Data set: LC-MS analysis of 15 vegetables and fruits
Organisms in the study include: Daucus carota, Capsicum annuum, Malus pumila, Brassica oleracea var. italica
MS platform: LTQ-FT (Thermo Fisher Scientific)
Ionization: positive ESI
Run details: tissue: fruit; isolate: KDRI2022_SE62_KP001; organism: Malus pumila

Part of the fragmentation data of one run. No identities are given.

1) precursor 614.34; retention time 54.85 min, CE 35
#m/z (Th)|Intensity
598.63|243
597.23|512
595.98|1000
592.36|411
582.35|372
581.01|292
578.22|545
571.42|204
568.15|272
553.57|308
542.71|111
541.20|506
538.59|285
527.33|283
522.13|160
485.12|265
483.46|229
472.20|179
463.63|153
462.81|188
438.86|110
344.23|197
333.44|152
325.41|123
307.36|115
242.98|115
203.34|96
187.07|158

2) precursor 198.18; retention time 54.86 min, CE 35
#m/z (Th)|Intensity
181.06|87
180.10|295
163.18|171
156.12|96
142.09|98
139.01|115
135.02|90
128.08|232
124.92|218
122.95|80
121.03|620
113.91|165
110.94|281
109.05|145
106.89|575
99.86|322
96.98|974
96.17|93
94.95|417
92.92|404
85.89|148
82.84|1000
80.92|490
78.96|185
71.93|190
70.83|103
68.90|458
66.81|284

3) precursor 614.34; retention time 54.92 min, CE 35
#m/z (Th)|Intensity
596.53|1000
595.70|225
593.51|232
590.97|328
582.45|310
581.35|200
578.24|127
573.08|153
569.53|190
568.08|195
566.92|242
540.04|297
536.41|139
535.72|356
529.15|171
523.45|371
521.66|212
512.42|122
503.45|113
476.01|174
459.07|114
452.17|165
438.66|178
432.87|141
432.22|664
404.20|296
386.07|260
233.05|128

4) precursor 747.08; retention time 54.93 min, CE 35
#m/z (Th)|Intensity
738.68|280
734.85|118
731.82|61
730.04|59
728.88|1000
723.29|221
720.04|245
701.10|97
688.33|126
663.79|228
655.56|303
650.88|121
632.34|153
627.46|165
585.34|138
584.50|253
573.61|127
557.23|109
525.14|63
512.05|109
509.39|160
433.22|234
417.39|106
416.48|127
342.58|176
323.29|153
283.96|56
265.21|56

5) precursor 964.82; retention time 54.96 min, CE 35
#m/z (Th)|Intensity
958.49|144
946.06|1000
928.08|807
862.52|735
835.90|381
817.14|736
695.75|446
544.10|419

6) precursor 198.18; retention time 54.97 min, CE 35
#m/z (Th)|Intensity
181.03|98
180.01|273
163.09|164
156.89|109
156.11|173
139.08|152
137.98|141
134.96|153
128.09|199
124.93|236
120.93|549
113.92|317
110.85|342
109.03|120
107.01|542
100.00|298
96.98|1000
96.07|96
94.97|450
92.92|365
85.91|205
82.93|939
80.93|536
78.90|240
71.95|158
70.89|136
68.89|411
66.90|127

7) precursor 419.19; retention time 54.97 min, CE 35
#m/z (Th)|Intensity
402.99|104
401.15|1000
400.19|359
383.21|205
380.87|165
378.26|340
377.56|232
375.46|73
373.26|159
361.08|86
356.03|198
355.07|301
345.16|294
337.47|100
327.27|211
315.17|303
297.22|78
291.14|85
287.07|180
273.01|91
271.11|179
237.06|106
224.94|94
211.08|194
196.02|84
169.28|72
136.98|80
122.99|83

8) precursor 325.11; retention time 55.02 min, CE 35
#m/z (Th)|Intensity
307.15|41
288.81|51
269.16|219
268.12|1000

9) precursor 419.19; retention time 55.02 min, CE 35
#m/z (Th)|Intensity
410.10|86
402.01|94
401.11|1000
390.01|190
385.14|137
383.12|251
377.78|155
375.37|143
373.34|141
369.34|228
356.01|145
355.23|207
345.21|681
338.26|167
337.20|262
329.34|101
317.41|85
315.19|107
303.09|100
271.16|143
254.99|85
242.85|119
237.08|126
226.99|190
218.92|101
217.00|104
211.07|88
178.90|110

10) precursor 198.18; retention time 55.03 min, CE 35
#m/z (Th)|Intensity
180.02|274
163.09|140
157.00|132
156.01|206
142.07|188
139.02|128
138.01|117
128.15|372
124.36|115
123.34|108
121.04|644
114.07|260
110.90|460
108.94|152
106.93|592
99.94|365
96.94|969
96.17|114
94.87|586
92.88|540
85.91|194
84.90|125
82.81|1000
80.91|550
78.91|161
71.96|136
68.89|590
66.88|231

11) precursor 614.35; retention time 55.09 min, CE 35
#m/z (Th)|Intensity
606.30|228
604.57|309
597.56|830
596.67|313
595.90|1000
563.04|415
562.34|371
559.79|153
554.57|522
550.99|412
546.88|519
526.00|264
515.30|190
505.92|249
488.33|194
480.33|282
470.46|107
434.30|133
418.36|336
374.65|123
371.31|125
363.12|107
359.91|120
342.01|188
326.11|258
241.34|130
194.87|157
183.92|134

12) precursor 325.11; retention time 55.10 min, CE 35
#m/z (Th)|Intensity
289.07|45
269.15|219
268.13|1000

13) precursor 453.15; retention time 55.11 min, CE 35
#m/z (Th)|Intensity
435.21|41
303.08|1000
301.18|483

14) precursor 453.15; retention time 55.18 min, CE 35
#m/z (Th)|Intensity
303.15|1000
301.08|416

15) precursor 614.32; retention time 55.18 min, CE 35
#m/z (Th)|Intensity
605.53|511
604.56|226
597.19|135
596.28|263
579.34|122
576.16|322
569.71|283
560.13|154
554.71|1000
551.61|176
528.57|137
516.06|242
512.60|585
495.51|135
488.22|124
464.50|164
459.23|283
447.04|159
422.04|112
417.19|142
416.44|108
389.37|146
385.02|125
324.75|126
312.43|213
309.07|128
307.36|234
234.96|318

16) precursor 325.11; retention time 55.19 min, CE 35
#m/z (Th)|Intensity
307.06|50
288.81|85
269.19|208
268.12|1000

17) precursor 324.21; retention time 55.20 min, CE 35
#m/z (Th)|Intensity
268.13|1000

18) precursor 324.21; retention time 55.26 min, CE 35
#m/z (Th)|Intensity
268.16|1000

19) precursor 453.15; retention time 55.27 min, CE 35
#m/z (Th)|Intensity
303.06|1000
301.12|419

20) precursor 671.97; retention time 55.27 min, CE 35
#m/z (Th)|Intensity
664.75|135
656.61|745
654.40|196
653.44|465
640.32|154
639.23|631
633.55|382
624.45|185
609.03|324
567.33|373
549.34|721
548.35|1000
523.30|462
517.23|152
510.54|241
497.01|135
496.09|173
485.51|523
473.16|138
468.41|136
442.34|257
409.95|125
339.35|129
323.11|149
311.22|112
279.32|197
221.14|167
206.97|137

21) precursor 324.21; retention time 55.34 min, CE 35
#m/z (Th)|Intensity
268.16|1000

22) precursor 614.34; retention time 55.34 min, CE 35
#m/z (Th)|Intensity
597.69|197
596.25|284
584.43|263
582.27|465
577.97|497
577.29|109
571.14|176
569.27|303
567.87|171
561.80|312
556.43|569
555.39|256
554.44|1000
539.45|105
536.29|131
523.74|274
518.30|262
516.11|344
506.00|444
497.44|116
442.10|117
409.33|401
404.29|278
401.40|135
386.41|110
384.16|166
355.17|148
298.32|115

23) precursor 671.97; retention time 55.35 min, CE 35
#m/z (Th)|Intensity
654.19|541
653.14|711
650.89|805
648.22|571
640.43|451
639.29|1000
635.84|232
614.32|252
578.22|159
567.34|470
557.00|281
555.45|171
549.91|363
549.27|141
548.35|483
516.53|568
513.49|236
503.03|392
498.39|151
476.33|604
475.31|259
455.37|951
452.15|166
425.10|202
415.49|314
408.69|451
399.56|220
295.10|168

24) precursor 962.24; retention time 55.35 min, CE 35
#m/z (Th)|Intensity
944.56|1000
708.22|737
699.62|171
669.50|446
427.36|295

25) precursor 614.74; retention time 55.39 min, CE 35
#m/z (Th)|Intensity
614.62|342
611.85|611
597.26|1000
596.56|812
595.81|383
585.80|365
579.32|397
569.32|653
557.60|263
524.66|349
519.13|389
505.63|716
503.48|240
497.02|207
481.55|471
480.46|234
477.32|279
462.12|426
434.29|218
399.45|277
367.18|426
365.11|205
355.35|468
353.26|255
336.50|260
307.32|299
290.03|222
258.99|324

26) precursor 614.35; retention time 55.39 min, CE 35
#m/z (Th)|Intensity
596.42|1000
595.41|587
587.23|219
578.26|348
569.21|157
567.92|141
565.26|133
554.01|333
533.59|96
523.32|84
519.33|164
513.44|203
512.58|203
498.30|74
489.92|447
481.29|93
452.03|85
444.95|94
437.35|70
413.32|358
400.10|110
390.24|141
364.43|65
324.20|106
307.68|131
285.16|136
268.99|75
227.15|96

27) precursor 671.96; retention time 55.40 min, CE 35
#m/z (Th)|Intensity
663.14|91
655.07|275
654.32|138
653.34|457
649.34|494
644.44|135
640.35|128
639.39|1000
625.82|331
625.01|130
614.58|127
605.91|341
603.08|158
581.89|171
575.34|104
567.32|414
562.25|93
551.18|314
548.43|575
527.26|202
500.35|237
477.74|449
476.21|349
425.31|251
409.16|181
397.27|143
369.47|125
329.36|92

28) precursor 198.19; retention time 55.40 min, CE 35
#m/z (Th)|Intensity
180.14|256
163.04|185
156.88|96
156.07|75
142.04|65
138.97|122
138.03|82
135.05|196
127.95|172
125.10|158
124.49|106
120.97|385
114.01|163
110.95|406
108.93|175
106.94|443
100.04|277
96.93|1000
94.93|477
92.94|337
85.94|171
82.88|986
80.94|387
78.82|192
71.95|153
70.92|98
68.81|323
66.90|291

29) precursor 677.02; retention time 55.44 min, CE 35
#m/z (Th)|Intensity
675.28|576
659.57|1000
658.42|723
657.46|463
655.02|468
640.48|387
639.50|721
630.58|512
627.45|372
618.19|226
613.57|249
599.73|290
586.52|428
581.14|302
572.55|663
525.79|426
495.22|452
493.62|589
473.66|317
472.08|253
466.21|248
446.54|240
425.48|256
411.32|332
402.22|232
376.74|815
339.30|277
275.04|300

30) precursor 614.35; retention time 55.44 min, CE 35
#m/z (Th)|Intensity
601.15|204
597.17|198
596.19|1000
584.93|122
572.04|143
570.27|245
568.81|464
565.69|207
554.54|130
547.13|97
540.02|247
523.99|180
512.54|214
501.43|162
487.01|256
485.31|141
482.16|111
469.78|141
456.01|113
450.50|171
413.18|92
394.89|132
356.33|106
353.11|146
335.44|98
297.15|156
287.53|103
250.36|131

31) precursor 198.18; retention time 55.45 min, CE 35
#m/z (Th)|Intensity
180.04|293
163.13|109
156.01|125
142.08|66
139.05|112
135.00|105
128.01|298
124.95|177
122.96|75
121.02|532
113.89|273
110.96|429
109.06|113
106.98|430
99.96|229
96.95|1000
95.89|68
94.89|461
92.83|381
85.93|157
84.93|93
82.81|806
80.81|375
78.89|307
71.93|158
70.86|62
68.89|458
66.85|186

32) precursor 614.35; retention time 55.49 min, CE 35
#m/z (Th)|Intensity
597.25|432
596.45|520
595.69|1000
591.29|960
584.43|261
578.04|281
571.52|276
570.74|479
567.84|576
553.38|785
548.55|538
540.46|846
512.04|331
506.20|384
480.23|304
469.67|238
463.62|507
458.22|238
456.35|223
455.23|317
444.43|223
437.70|413
409.53|439
313.09|378
307.54|229
306.33|453
249.40|222
239.24|378

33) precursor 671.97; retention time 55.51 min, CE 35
#m/z (Th)|Intensity
657.81|203
654.12|247
653.45|383
649.01|305
639.33|482
636.48|216
627.30|711
618.60|278
616.51|1000
614.26|231
607.91|185
596.40|178
590.75|587
567.41|960
558.37|231
549.48|370
548.19|756
539.66|379
532.94|292
508.97|246
508.01|564
495.23|381
409.56|164
397.04|555
381.22|180
323.19|170
313.34|375
281.36|177

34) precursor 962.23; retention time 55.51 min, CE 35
#m/z (Th)|Intensity
929.87|194
917.83|83
909.05|1000
838.58|91
827.87|194
451.33|286

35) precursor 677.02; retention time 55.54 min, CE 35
#m/z (Th)|Intensity
668.41|336
661.38|1000
659.93|179
658.95|801
658.24|298
648.56|920
647.14|531
644.44|162
632.69|284
630.16|249
628.48|458
627.19|203
620.64|285
615.74|276
596.29|516
593.86|440
586.33|383
580.66|268
578.63|346
562.45|208
541.40|221
510.17|191
495.33|478
433.48|219
425.24|385
383.29|626
360.26|299
297.06|367

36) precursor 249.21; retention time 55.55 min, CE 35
#m/z (Th)|Intensity
231.16|171
203.05|43
191.02|52
174.95|102
172.91|1000
116.85|151
114.91|326
100.92|53

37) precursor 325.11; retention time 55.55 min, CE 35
#m/z (Th)|Intensity
306.98|47
288.86|65
269.16|202
268.16|1000

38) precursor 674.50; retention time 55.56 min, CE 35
#m/z (Th)|Intensity
664.69|1000
654.35|115
648.32|99
635.78|560
634.07|129
633.25|277
632.58|183
630.12|112
627.65|164
625.50|140
621.57|511
616.24|102
599.25|208
594.42|254
593.34|762
563.87|330
537.49|92
520.02|161
392.70|137
346.97|160
301.15|132
286.81|275
272.27|166
266.31|185
239.08|77

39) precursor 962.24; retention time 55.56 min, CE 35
#m/z (Th)|Intensity
945.27|1000
943.83|452
926.10|436
918.17|358
893.02|926
880.89|885
827.92|663
824.90|625
706.75|119
686.38|99
681.14|417
605.30|208
449.21|188

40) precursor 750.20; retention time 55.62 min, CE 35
#m/z (Th)|Intensity
734.84|145
733.35|253
731.31|209
727.96|701
722.66|225
718.17|1000
706.34|483
703.96|316
700.26|531
694.32|273
671.56|216
661.68|284
653.98|209
629.63|168
605.98|275
604.19|455
603.54|377
579.57|131
569.29|311
534.13|325
503.03|102
450.22|263
435.19|138
375.94|425
349.19|275
332.63|185
273.64|309
250.85|205

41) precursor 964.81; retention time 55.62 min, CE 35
#m/z (Th)|Intensity
949.69|727
939.12|342
848.28|378
784.55|392
782.45|1000
753.42|428
681.52|924

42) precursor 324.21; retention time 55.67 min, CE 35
#m/z (Th)|Intensity
268.13|1000

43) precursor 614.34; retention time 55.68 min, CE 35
#m/z (Th)|Intensity
600.41|388
596.92|317
596.25|389
595.24|335
592.22|623
590.39|324
586.90|674
573.98|337
571.61|522
568.10|560
565.96|812
524.75|425
493.06|440
484.44|934
454.54|344
452.38|775
444.58|530
441.20|613
433.95|740
406.25|1000
400.23|466
392.18|523
364.12|667
303.26|494
283.10|321
271.30|408
222.06|354
221.27|304

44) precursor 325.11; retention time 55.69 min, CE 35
#m/z (Th)|Intensity
307.02|54
288.88|87
269.25|172
268.15|1000

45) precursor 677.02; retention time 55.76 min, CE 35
#m/z (Th)|Intensity
667.36|188
659.39|456
658.46|1000
657.11|102
645.51|315
644.39|102
640.87|240
640.00|367
638.13|480
631.15|261
623.09|296
567.90|154
560.14|337
557.49|136
544.20|119
519.46|210
515.41|276
493.13|422
464.65|108
450.52|293
435.15|274
418.20|404
413.34|189
383.97|300
381.26|144
313.08|285
277.25|123
210.04|201

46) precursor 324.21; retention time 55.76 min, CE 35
#m/z (Th)|Intensity
268.15|1000

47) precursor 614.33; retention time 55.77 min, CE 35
#m/z (Th)|Intensity
613.98|380
600.66|477
598.46|148
596.98|459
596.19|1000
595.43|564
593.87|177
591.90|485
576.06|330
567.88|188
565.90|148
537.29|186
515.82|145
512.10|307
511.36|207
502.64|233
499.54|685
473.33|299
465.22|156
461.27|211
459.25|165
452.22|123
443.48|202
433.97|204
418.23|183
403.21|229
318.79|119
307.47|183

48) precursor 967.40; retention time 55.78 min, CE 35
#m/z (Th)|Intensity
951.43|1000
933.69|637
877.02|545
860.68|238
657.34|457

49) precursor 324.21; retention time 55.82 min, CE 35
#m/z (Th)|Intensity
268.14|1000

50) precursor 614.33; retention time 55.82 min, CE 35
#m/z (Th)|Intensity
608.69|225
606.00|846
604.15|174
597.99|356
596.55|121
595.92|329
594.55|523
579.31|153
578.02|150
575.99|143
556.29|341
546.63|190
545.23|172
533.39|114
529.16|117
522.14|134
518.20|196
490.52|394
487.49|169
461.92|161
452.24|1000
437.07|230
434.01|303
409.22|147
388.24|129
336.28|249
271.09|118
183.11|152

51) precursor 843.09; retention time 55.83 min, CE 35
#m/z (Th)|Intensity
835.26|623
825.20|1000
819.57|368
816.29|381
809.87|376
796.03|508
757.65|263
730.31|246
729.51|358
726.10|896
699.54|304
667.02|118
663.08|543
660.24|241
548.35|481
538.34|325
371.51|266
367.05|242
301.32|251
270.96|242
